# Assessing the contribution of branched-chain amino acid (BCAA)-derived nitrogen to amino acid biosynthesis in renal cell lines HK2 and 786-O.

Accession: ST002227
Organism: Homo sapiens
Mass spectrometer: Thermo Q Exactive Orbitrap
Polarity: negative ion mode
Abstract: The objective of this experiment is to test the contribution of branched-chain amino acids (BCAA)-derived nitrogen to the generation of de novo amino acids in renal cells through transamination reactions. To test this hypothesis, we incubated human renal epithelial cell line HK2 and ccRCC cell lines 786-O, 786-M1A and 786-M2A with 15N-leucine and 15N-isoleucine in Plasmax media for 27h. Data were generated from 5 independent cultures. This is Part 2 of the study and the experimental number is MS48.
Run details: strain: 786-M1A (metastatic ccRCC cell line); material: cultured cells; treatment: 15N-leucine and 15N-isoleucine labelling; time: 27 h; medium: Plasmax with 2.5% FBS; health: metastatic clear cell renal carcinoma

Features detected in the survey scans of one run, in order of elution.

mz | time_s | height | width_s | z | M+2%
175.060 | 624 | 8.9e4 | 10 | - | -
166.022 | 624 | 8.0e4 | 25 | - | -
173.081 | 624 | 5.2e4 | 16 | - | -
103.999 | 625 | 5.1e5 | 25 | - | -
397.987 | 625 | 2.6e5 | 6 | - | -
114.936 | 625 | 2.4e5 | 48 | - | -
189.076 | 625 | 1.7e5 | 28 | - | -
366.989 | 625 | 1.4e5 | 12 | - | -
103.059 | 625 | 1.3e5 | 5 | - | -
116.934 | 625 | 1.2e5 | 46 | - | -
215.092 | 625 | 1.0e5 | 6 | - | -
173.045 | 625 | 9.9e4 | 54 | - | -
117.055 | 625 | 9.5e4 | 35 | - | -
244.118 | 625 | 9.4e4 | 7 | - | -
336.897 | 625 | 6.9e4 | 6 | - | -
329.123 | 625 | 6.9e4 | 5 | - | -
76.521 | 627 | 4.1e5 | 5 | - | -
321.006 | 627 | 2.1e5 | 7 | - | -
679.105 | 627 | 2.0e5 | 15 | 1 | -
344.022 | 627 | 1.3e5 | 7 | - | -
659.120 | 627 | 1.1e5 | 11 | - | -
96.960 | 627 | 8.9e4 | 49 | - | -
215.055 | 627 | 8.9e4 | 7 | - | -
306.148 | 627 | 8.4e4 | 7 | - | -
192.033 | 627 | 7.6e4 | 11 | - | -
306.127 | 628 | 3.1e5 | 15 | - | -
129.038 | 628 | 2.6e5 | 7 | - | -
140.071 | 628 | 2.5e5 | 7 | - | -
329.062 | 628 | 1.6e5 | 7 | - | -
228.098 | 628 | 1.5e5 | 12 | - | -
330.053 | 628 | 1.2e5 | 14 | - | -
94.029 | 628 | 1.0e5 | 5 | - | -
197.056 | 628 | 1.0e5 | 7 | - | -
87.055 | 628 | 9.2e4 | 10 | - | -
307.125 | 628 | 8.0e4 | 10 | - | -
153.032 | 629 | 5.4e5 | 7 | 2 | -
306.013 | 629 | 3.9e5 | 10 | 1 | -
406.000 | 629 | 3.8e5 | 12 | 1 | -
346.055 | 629 | 2.9e5 | 16 | - | -
386.002 | 629 | 1.8e5 | 9 | - | -
